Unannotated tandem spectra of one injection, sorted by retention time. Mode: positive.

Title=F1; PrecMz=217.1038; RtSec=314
(98.0782 m/z, 13)
(100.0733 m/z, 11)
(173.0838 m/z, 8)
(194.9432 m/z, 10)
(207.0552 m/z, 11)
(217.1040 m/z, 100)
END

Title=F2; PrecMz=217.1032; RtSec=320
(200.0886 m/z, 17)
(215.0831 m/z, 7)
(217.1035 m/z, 100)
END

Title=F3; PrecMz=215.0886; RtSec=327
(130.0462 m/z, 13)
(198.1038 m/z, 8)
(215.0899 m/z, 100)
END

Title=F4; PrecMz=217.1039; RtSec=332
(155.0651 m/z, 9)
(175.0883 m/z, 10)
(196.8962 m/z, 4)
(211.9944 m/z, 3)
(217.1066 m/z, 100)
END

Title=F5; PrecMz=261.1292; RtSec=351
(84.0808 m/z, 10)
(237.0926 m/z, 8)
(243.0300 m/z, 8)
(261.1295 m/z, 100)
END

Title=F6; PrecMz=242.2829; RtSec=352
(85.0987 m/z, 11)
(139.1065 m/z, 2)
(227.7702 m/z, 2)
(242.2814 m/z, 100)
END

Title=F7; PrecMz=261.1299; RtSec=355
(184.8947 m/z, 12)
(198.1954 m/z, 9)
(202.8930 m/z, 9)
(234.1644 m/z, 9)
(238.8810 m/z, 13)
(259.1158 m/z, 24)
(261.1278 m/z, 100)
END

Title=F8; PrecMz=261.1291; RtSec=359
(163.1490 m/z, 8)
(259.1131 m/z, 6)
(261.1301 m/z, 100)
END

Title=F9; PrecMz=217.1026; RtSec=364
(88.0751 m/z, 14)
(132.0746 m/z, 10)
(203.6928 m/z, 5)
(217.1029 m/z, 100)
END

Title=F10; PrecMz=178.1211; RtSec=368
(96.0197 m/z, 5)
(116.9692 m/z, 11)
(119.0445 m/z, 8)
(136.0762 m/z, 11)
(178.1242 m/z, 100)
END

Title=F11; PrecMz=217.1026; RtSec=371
(121.0998 m/z, 10)
(173.0828 m/z, 8)
(217.1024 m/z, 100)
END

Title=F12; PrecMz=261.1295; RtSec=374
(115.9610 m/z, 9)
(197.0207 m/z, 6)
(261.1299 m/z, 100)
END

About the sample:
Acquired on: maXis
Run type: blank
Dataset: AMG 500 09202016
